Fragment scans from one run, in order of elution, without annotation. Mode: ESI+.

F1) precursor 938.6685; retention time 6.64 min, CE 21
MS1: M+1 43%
Intense (over 33%): m/z 102.128 / 577.518 / 938.669
Moderate (8 to 33%): m/z 286.991 / 881.517
Faint (up to 8%): m/z 98.086 / 110.049 / 110.955 / 366.949 / 554.169

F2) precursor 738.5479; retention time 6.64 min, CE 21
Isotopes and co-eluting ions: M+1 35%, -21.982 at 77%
Intense (over 33%): m/z 738.549
Faint (up to 8%): m/z 184.073 / 184.169 / 555.439 / 597.482 / 679.430

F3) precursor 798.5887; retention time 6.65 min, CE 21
Intense (over 33%): m/z 184.073 / 459.249 / 460.251
Moderate (8 to 33%): m/z 102.128 / 178.897 / 339.288 / 340.290 / 441.237 / 442.240 / 518.110 / 585.516 / 615.496 / 643.311 / 780.522

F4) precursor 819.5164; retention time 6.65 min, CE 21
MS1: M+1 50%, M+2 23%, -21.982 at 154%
Intense (over 33%): m/z 463.220 / 819.512
Faint (up to 8%): m/z 99.874 / 111.125 / 129.869 / 129.988 / 155.159 / 226.249 / 606.538 / 640.970 / 734.356

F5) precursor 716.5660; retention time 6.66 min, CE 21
Intense (over 33%): m/z 184.073
Moderate (8 to 33%): m/z 698.556
Faint (up to 8%): m/z 264.269

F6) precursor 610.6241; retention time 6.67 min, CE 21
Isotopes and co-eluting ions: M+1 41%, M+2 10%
Intense (over 33%): m/z 74.096 / 537.535 / 610.626
Moderate (8 to 33%): m/z 281.295 / 282.279 / 299.306 / 355.070
Faint (up to 8%): m/z 356.070

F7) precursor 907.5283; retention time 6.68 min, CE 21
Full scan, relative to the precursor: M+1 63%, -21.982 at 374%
Intense (over 33%): m/z 907.528
Moderate (8 to 33%): m/z 286.990
Faint (up to 8%): m/z 305.001 / 463.220 / 625.272

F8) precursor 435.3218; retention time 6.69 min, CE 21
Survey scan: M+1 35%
Intense (over 33%): m/z 85.870 / 167.910 / 435.326
Moderate (8 to 33%): m/z 60.969 / 61.949 / 65.081 / 98.984

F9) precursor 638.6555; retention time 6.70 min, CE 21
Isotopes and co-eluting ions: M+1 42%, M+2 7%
Intense (over 33%): m/z 102.128
Moderate (8 to 33%): m/z 103.131 / 203.085 / 283.263 / 539.541
Faint (up to 8%): m/z 538.539

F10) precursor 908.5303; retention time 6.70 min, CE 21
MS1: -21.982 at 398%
Intense (over 33%): m/z 908.531
Moderate (8 to 33%): m/z 286.990
Faint (up to 8%): m/z 283.019 / 287.994 / 463.221 / 649.515

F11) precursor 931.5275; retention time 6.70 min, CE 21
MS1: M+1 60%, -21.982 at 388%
Intense (over 33%): m/z 931.529
Moderate (8 to 33%): m/z 286.990
Faint (up to 8%): m/z 203.086 / 305.002

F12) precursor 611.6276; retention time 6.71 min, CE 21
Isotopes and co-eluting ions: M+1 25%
Intense (over 33%): m/z 74.096 / 538.538 / 611.629
Moderate (8 to 33%): m/z 203.085 / 281.295 / 282.280 / 283.283 / 299.305 / 300.309 / 355.070 / 356.070 / 537.535
Faint (up to 8%): m/z 75.100 / 357.066

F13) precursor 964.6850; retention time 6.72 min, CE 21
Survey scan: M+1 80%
Intense (over 33%): m/z 102.128 / 603.534 / 964.684
Moderate (8 to 33%): m/z 907.525
Faint (up to 8%): m/z 239.758 / 285.819 / 286.991 / 604.539 / 828.473 / 918.404

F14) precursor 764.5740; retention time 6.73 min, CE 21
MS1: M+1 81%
Intense (over 33%): m/z 102.128 / 579.525
Moderate (8 to 33%): m/z 184.073 / 203.085 / 577.516 / 578.521 / 623.497
Faint (up to 8%): m/z 581.454 / 705.446

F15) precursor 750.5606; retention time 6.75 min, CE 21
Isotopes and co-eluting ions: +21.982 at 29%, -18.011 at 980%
Intense (over 33%): m/z 88.112 / 184.073 / 750.567
Moderate (8 to 33%): m/z 578.521
Faint (up to 8%): m/z 567.439 / 609.485 / 691.432

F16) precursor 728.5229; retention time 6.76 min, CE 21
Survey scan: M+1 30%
Intense (over 33%): m/z 184.073 / 728.513
Moderate (8 to 33%): m/z 669.495
Faint (up to 8%): m/z 545.497

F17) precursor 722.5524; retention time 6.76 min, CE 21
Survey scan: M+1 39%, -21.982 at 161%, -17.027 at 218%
Intense (over 33%): m/z 722.553
Faint (up to 8%): m/z 184.073

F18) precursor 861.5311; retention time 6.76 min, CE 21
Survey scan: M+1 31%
Intense (over 33%): m/z 542.490 / 666.483 / 725.557 / 861.532
Faint (up to 8%): m/z 726.564

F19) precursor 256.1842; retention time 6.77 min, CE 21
Intense (over 33%): m/z 256.184
Moderate (8 to 33%): m/z 194.009
Faint (up to 8%): m/z 88.076

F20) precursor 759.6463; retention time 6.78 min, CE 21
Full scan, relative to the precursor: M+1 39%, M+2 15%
Intense (over 33%): m/z 184.073 / 264.268 / 520.508 / 682.561 / 700.571
Moderate (8 to 33%): m/z 149.045 / 185.077 / 281.052 / 299.062 / 300.063 / 341.306 / 502.499 / 575.502 / 619.469

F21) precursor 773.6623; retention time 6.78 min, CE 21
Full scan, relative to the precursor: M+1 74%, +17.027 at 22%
Intense (over 33%): m/z 184.073 / 264.269 / 520.509 / 682.561 / 700.570
Moderate (8 to 33%): m/z 252.268 / 502.499 / 589.519 / 725.556
Faint (up to 8%): m/z 195.004 / 282.279 / 461.266 / 604.540 / 683.569

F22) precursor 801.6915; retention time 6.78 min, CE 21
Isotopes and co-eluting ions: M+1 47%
Intense (over 33%): m/z 102.128 / 184.073 / 264.268 / 520.508 / 682.561 / 700.572
Moderate (8 to 33%): m/z 502.498 / 536.267 / 538.521 / 801.692
Faint (up to 8%): m/z 282.279 / 518.257 / 619.469 / 725.557

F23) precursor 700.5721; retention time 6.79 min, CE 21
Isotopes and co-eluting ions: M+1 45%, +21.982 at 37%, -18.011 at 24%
Intense (over 33%): m/z 184.073

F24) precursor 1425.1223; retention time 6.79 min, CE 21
Intense (over 33%): m/z 666.483 / 725.556
Moderate (8 to 33%): m/z 542.490 / 726.561 / 1425.121

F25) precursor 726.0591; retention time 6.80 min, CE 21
Intense (over 33%): m/z 542.490 / 666.482 / 667.486
Moderate (8 to 33%): m/z 86.096 / 146.982 / 543.494

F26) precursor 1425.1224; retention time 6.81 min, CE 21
Intense (over 33%): m/z 666.483 / 667.487 / 725.556 / 726.561 / 727.564
Moderate (8 to 33%): m/z 542.490 / 543.494 / 668.490
Faint (up to 8%): m/z 544.497

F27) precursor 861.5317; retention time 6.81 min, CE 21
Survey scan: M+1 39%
Intense (over 33%): m/z 543.493 / 667.487 / 726.561
Moderate (8 to 33%): m/z 542.491 / 666.482 / 725.556
Faint (up to 8%): m/z 146.982

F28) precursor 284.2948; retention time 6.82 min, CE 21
Intense (over 33%): m/z 284.295
Faint (up to 8%): m/z 284.056

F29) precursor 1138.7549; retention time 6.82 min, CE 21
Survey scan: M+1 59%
Intense (over 33%): m/z 563.227 / 1138.755
Moderate (8 to 33%): m/z 619.290 / 675.352 / 729.290 / 731.415 / 787.477 / 843.540
Faint (up to 8%): m/z 203.085 / 219.174 / 666.485 / 711.278 / 725.555 / 785.354

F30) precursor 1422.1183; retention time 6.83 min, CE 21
Intense (over 33%): m/z 184.073 / 722.554 / 1422.109
Moderate (8 to 33%): m/z 203.085 / 666.483 / 723.554 / 725.557
Faint (up to 8%): m/z 185.076 / 542.489 / 667.489 / 718.536 / 726.564

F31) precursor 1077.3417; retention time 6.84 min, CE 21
Intense (over 33%): m/z 666.483 / 725.556 / 726.560
Moderate (8 to 33%): m/z 542.490 / 667.487 / 1077.341
Faint (up to 8%): m/z 543.493 / 727.562

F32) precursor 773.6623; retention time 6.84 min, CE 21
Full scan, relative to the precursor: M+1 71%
Intense (over 33%): m/z 184.073 / 589.518
Moderate (8 to 33%): m/z 203.085 / 603.534 / 666.483 / 683.565 / 701.578 / 725.558
Faint (up to 8%): m/z 86.097 / 108.951 / 264.268 / 265.273 / 704.980 / 726.562

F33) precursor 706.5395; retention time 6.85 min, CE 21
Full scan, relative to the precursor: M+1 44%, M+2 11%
Intense (over 33%): m/z 184.073 / 706.531
Faint (up to 8%): m/z 185.077 / 186.078

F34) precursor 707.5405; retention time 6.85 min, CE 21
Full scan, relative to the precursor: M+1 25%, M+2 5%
Intense (over 33%): m/z 184.073 / 707.539
Moderate (8 to 33%): m/z 185.077

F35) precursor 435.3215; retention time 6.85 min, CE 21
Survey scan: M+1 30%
Intense (over 33%): m/z 203.085 / 435.325
Moderate (8 to 33%): m/z 64.989 / 244.942 / 422.174

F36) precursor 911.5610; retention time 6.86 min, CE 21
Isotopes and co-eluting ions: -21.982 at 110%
Intense (over 33%): m/z 283.019 / 911.562
Moderate (8 to 33%): m/z 629.550 / 651.531
Faint (up to 8%): m/z 203.086

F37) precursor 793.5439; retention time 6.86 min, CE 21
Intense (over 33%): m/z 542.490 / 666.482 / 725.556 / 793.547
Moderate (8 to 33%): m/z 86.097 / 184.073 / 203.085 / 604.536
Faint (up to 8%): m/z 185.077 / 273.970 / 667.487 / 725.475 / 726.558

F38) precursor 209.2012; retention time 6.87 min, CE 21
Intense (over 33%): m/z 209.201
Faint (up to 8%): m/z 149.023 / 167.034

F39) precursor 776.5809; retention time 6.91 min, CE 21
Intense (over 33%): m/z 184.073 / 776.589
Moderate (8 to 33%): m/z 577.518 / 591.534 / 593.456
Faint (up to 8%): m/z 542.490 / 635.499 / 717.445 / 725.553 / 741.442

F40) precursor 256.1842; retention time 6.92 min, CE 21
Intense (over 33%): m/z 256.184
Faint (up to 8%): m/z 88.076 / 194.009

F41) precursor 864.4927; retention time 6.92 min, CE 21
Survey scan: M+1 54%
Intense (over 33%): m/z 669.445 / 728.519 / 864.495
Moderate (8 to 33%): m/z 146.982 / 523.471 / 545.454
Faint (up to 8%): m/z 604.537 / 729.521

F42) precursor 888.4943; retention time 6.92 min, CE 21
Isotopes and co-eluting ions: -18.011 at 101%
Intense (over 33%): m/z 569.453 / 693.444 / 752.518 / 888.495
Moderate (8 to 33%): m/z 146.982 / 547.471 / 629.549
Faint (up to 8%): m/z 184.073 / 628.539 / 725.557 / 753.526

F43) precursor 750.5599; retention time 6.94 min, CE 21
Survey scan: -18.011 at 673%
Intense (over 33%): m/z 88.112 / 750.563
Moderate (8 to 33%): m/z 184.073 / 565.517 / 568.505 / 692.500
Faint (up to 8%): m/z 609.547

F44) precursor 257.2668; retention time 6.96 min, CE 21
Intense (over 33%): m/z 257.267
Faint (up to 8%): m/z 152.856 / 153.864 / 194.009 / 195.012 / 196.006 / 231.245 / 233.755

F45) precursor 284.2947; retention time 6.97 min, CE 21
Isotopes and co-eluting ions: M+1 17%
Intense (over 33%): m/z 284.295
Faint (up to 8%): m/z 284.056

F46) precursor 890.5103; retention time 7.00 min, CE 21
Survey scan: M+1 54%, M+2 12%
Intense (over 33%): m/z 571.469 / 695.462 / 754.535 / 890.510
Moderate (8 to 33%): m/z 146.982 / 549.487 / 630.553
Faint (up to 8%): m/z 264.268 / 548.540 / 629.549 / 755.538 / 872.645

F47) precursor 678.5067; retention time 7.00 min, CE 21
Intense (over 33%): m/z 184.073 / 678.508
Faint (up to 8%): m/z 537.487

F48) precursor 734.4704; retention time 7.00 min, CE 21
Intense (over 33%): m/z 184.073
Moderate (8 to 33%): m/z 185.077 / 186.078

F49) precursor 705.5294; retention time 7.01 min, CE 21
Intense (over 33%): m/z 184.073

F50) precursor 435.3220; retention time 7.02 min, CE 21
Intense (over 33%): m/z 435.325
Faint (up to 8%): m/z 120.146 / 231.032 / 283.040

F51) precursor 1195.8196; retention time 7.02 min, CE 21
Intense (over 33%): m/z 1195.820
Moderate (8 to 33%): m/z 563.226 / 564.231 / 619.290 / 675.353 / 676.355 / 729.291 / 730.293 / 731.414 / 732.418 / 754.536
Faint (up to 8%): m/z 203.086 / 620.294 / 786.356

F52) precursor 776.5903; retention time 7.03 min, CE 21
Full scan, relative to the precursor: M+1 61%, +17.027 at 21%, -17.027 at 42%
Intense (over 33%): m/z 591.534
Moderate (8 to 33%): m/z 184.073
Faint (up to 8%): m/z 203.086

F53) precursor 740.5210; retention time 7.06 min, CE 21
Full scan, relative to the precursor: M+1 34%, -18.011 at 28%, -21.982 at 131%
Intense (over 33%): m/z 599.503 / 740.517
Moderate (8 to 33%): m/z 184.073 / 311.258
Faint (up to 8%): m/z 339.290 / 600.506

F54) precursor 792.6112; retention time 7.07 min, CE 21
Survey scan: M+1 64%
Intense (over 33%): m/z 184.073 / 792.616

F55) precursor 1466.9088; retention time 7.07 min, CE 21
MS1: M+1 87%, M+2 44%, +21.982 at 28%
Intense (over 33%): m/z 184.073
Moderate (8 to 33%): m/z 185.077 / 186.076 / 204.087 / 732.553 / 733.557 / 734.560 / 1448.898 / 1466.905
Faint (up to 8%): m/z 264.269 / 630.618 / 819.287 / 1263.830

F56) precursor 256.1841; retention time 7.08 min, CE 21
Intense (over 33%): m/z 256.184
Faint (up to 8%): m/z 88.076 / 194.009 / 203.086

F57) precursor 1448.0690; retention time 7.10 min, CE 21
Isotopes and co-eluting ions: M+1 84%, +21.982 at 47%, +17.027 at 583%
Intense (over 33%): m/z 184.073 / 732.553 / 733.556
Faint (up to 8%): m/z 185.077

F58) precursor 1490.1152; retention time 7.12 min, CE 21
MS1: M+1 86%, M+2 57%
Intense (over 33%): m/z 184.073 / 1490.115
Moderate (8 to 33%): m/z 732.554 / 758.569

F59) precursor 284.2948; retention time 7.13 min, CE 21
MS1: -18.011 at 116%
Intense (over 33%): m/z 284.295
Faint (up to 8%): m/z 203.086

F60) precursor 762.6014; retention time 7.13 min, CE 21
Intense (over 33%): m/z 184.073 / 577.519 / 762.593
Moderate (8 to 33%): m/z 164.008 / 621.485 / 719.462
Faint (up to 8%): m/z 185.077 / 186.078 / 578.522 / 599.502

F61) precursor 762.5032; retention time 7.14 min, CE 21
Intense (over 33%): m/z 184.073 / 577.519 / 762.511
Moderate (8 to 33%): m/z 164.008 / 185.077 / 621.485 / 719.462
Faint (up to 8%): m/z 186.078 / 599.503

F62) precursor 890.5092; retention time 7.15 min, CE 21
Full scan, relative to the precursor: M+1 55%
Intense (over 33%): m/z 571.469 / 695.462 / 754.536 / 890.512
Moderate (8 to 33%): m/z 146.982 / 549.487 / 631.565
Faint (up to 8%): m/z 630.553 / 755.539

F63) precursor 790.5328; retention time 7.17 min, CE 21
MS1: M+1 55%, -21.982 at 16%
Intense (over 33%): m/z 605.550 / 649.519 / 790.543
Faint (up to 8%): m/z 95.086 / 184.073 / 606.555 / 650.523

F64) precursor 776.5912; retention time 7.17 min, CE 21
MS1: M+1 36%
Intense (over 33%): m/z 591.534
Moderate (8 to 33%): m/z 184.073

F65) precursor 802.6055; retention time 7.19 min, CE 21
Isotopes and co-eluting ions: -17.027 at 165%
Intense (over 33%): m/z 184.073 / 413.266 / 617.549
Moderate (8 to 33%): m/z 603.536 / 618.551 / 619.527
Faint (up to 8%): m/z 86.097 / 95.085 / 146.982 / 191.921 / 351.398 / 476.314 / 504.346 / 619.470

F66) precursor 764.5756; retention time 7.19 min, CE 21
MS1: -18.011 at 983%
Intense (over 33%): m/z 102.128 / 184.073 / 623.502
Moderate (8 to 33%): m/z 164.008 / 579.530 / 764.570
Faint (up to 8%): m/z 601.519 / 721.473

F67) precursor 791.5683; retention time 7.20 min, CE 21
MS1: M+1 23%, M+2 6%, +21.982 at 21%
Intense (over 33%): m/z 606.553 / 650.522
Moderate (8 to 33%): m/z 605.549

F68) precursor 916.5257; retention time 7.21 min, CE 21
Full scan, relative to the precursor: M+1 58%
Intense (over 33%): m/z 597.485 / 721.477 / 780.551 / 916.525
Moderate (8 to 33%): m/z 146.982 / 575.504
Faint (up to 8%): m/z 781.555

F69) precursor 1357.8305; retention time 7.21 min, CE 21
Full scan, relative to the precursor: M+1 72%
Intense (over 33%): m/z 1357.833
Faint (up to 8%): m/z 992.700 / 1154.752

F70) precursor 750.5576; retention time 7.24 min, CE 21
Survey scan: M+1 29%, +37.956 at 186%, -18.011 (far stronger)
Intense (over 33%): m/z 88.112
Moderate (8 to 33%): m/z 184.073
Faint (up to 8%): m/z 185.077 / 186.078

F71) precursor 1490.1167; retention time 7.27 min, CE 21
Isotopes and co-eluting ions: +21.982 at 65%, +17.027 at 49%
Intense (over 33%): m/z 184.073 / 1490.117
Moderate (8 to 33%): m/z 732.553 / 758.569

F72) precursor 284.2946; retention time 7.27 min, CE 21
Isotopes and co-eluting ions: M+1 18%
Intense (over 33%): m/z 284.295
Faint (up to 8%): m/z 284.056

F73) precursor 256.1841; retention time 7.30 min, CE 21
Intense (over 33%): m/z 256.184
Faint (up to 8%): m/z 88.076 / 194.009

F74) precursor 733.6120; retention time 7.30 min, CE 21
Intense (over 33%): m/z 184.073
Moderate (8 to 33%): m/z 185.077

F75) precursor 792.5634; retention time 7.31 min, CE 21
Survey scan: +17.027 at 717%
Intense (over 33%): m/z 607.557 / 651.534 / 792.558
Moderate (8 to 33%): m/z 184.073 / 605.550 / 606.553
Faint (up to 8%): m/z 95.086 / 652.538

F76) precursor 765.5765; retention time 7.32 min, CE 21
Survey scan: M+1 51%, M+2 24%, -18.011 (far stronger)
Intense (over 33%): m/z 102.128 / 625.518
Moderate (8 to 33%): m/z 103.131 / 164.008 / 184.073 / 339.289 / 624.504 / 765.580
Faint (up to 8%): m/z 341.305 / 580.535 / 602.522 / 722.479

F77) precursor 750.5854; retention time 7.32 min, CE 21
Intense (over 33%): m/z 88.112 / 750.579
Moderate (8 to 33%): m/z 184.073
Faint (up to 8%): m/z 185.077 / 186.077 / 386.276 / 387.280

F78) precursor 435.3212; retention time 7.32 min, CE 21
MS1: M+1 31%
Intense (over 33%): m/z 435.325
Moderate (8 to 33%): m/z 213.918 / 312.853 / 415.020

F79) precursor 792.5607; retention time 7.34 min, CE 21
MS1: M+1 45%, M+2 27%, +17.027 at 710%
Intense (over 33%): m/z 184.073 / 652.537
Moderate (8 to 33%): m/z 606.553 / 607.559 / 608.560 / 651.533
Faint (up to 8%): m/z 185.077

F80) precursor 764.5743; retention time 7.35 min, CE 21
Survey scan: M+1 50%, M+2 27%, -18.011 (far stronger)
Intense (over 33%): m/z 102.128
Faint (up to 8%): m/z 164.008 / 184.073 / 579.528 / 623.500

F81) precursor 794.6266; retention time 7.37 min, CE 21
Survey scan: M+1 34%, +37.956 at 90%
Intense (over 33%): m/z 184.073 / 794.638
Faint (up to 8%): m/z 146.982 / 611.500 / 735.494

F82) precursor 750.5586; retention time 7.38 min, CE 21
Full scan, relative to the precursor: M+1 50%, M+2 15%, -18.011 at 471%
Intense (over 33%): m/z 88.112 / 750.554
Faint (up to 8%): m/z 386.277 / 387.283 / 609.522

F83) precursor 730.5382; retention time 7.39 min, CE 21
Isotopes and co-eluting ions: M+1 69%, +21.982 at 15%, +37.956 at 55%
Intense (over 33%): m/z 184.073 / 589.519 / 730.532

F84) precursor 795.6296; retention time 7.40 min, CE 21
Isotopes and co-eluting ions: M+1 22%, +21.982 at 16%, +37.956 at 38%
Intense (over 33%): m/z 184.073 / 795.639
Moderate (8 to 33%): m/z 185.077
Faint (up to 8%): m/z 146.982 / 612.505 / 736.497

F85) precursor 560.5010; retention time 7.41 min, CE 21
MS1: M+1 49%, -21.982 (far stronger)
Intense (over 33%): m/z 560.501

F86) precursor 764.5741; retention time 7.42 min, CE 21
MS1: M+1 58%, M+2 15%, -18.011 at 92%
Intense (over 33%): m/z 102.128 / 184.073
Moderate (8 to 33%): m/z 103.131 / 625.519

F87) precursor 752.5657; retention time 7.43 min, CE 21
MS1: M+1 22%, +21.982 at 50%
Intense (over 33%): m/z 88.112 / 752.565
Moderate (8 to 33%): m/z 89.115

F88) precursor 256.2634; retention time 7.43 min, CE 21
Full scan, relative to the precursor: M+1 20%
Intense (over 33%): m/z 256.263
Faint (up to 8%): m/z 88.076 / 194.009

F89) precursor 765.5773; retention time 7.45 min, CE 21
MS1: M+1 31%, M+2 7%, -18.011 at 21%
Intense (over 33%): m/z 102.128 / 184.073
Moderate (8 to 33%): m/z 103.131 / 185.077 / 626.521 / 627.534

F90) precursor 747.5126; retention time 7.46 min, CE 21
Intense (over 33%): m/z 184.073
Moderate (8 to 33%): m/z 185.077

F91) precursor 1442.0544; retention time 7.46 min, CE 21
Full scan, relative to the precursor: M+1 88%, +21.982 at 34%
Intense (over 33%): m/z 577.519 / 1442.057
Moderate (8 to 33%): m/z 184.073 / 361.274 / 364.261 / 718.540 / 724.529
Faint (up to 8%): m/z 203.085 / 578.521 / 583.508

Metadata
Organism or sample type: Homo sapiens; human cytomegalovirus
Acquired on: Thermo Orbitrap Exploris 240
Method: positive mode, reversed phase C18
Time: 72 hours post infection
Strain: primary human foreskin fibroblasts (HFF)
Treatment: HCMV infection with vehicle (water)
Material: cultured primary fibroblast cells
Sample: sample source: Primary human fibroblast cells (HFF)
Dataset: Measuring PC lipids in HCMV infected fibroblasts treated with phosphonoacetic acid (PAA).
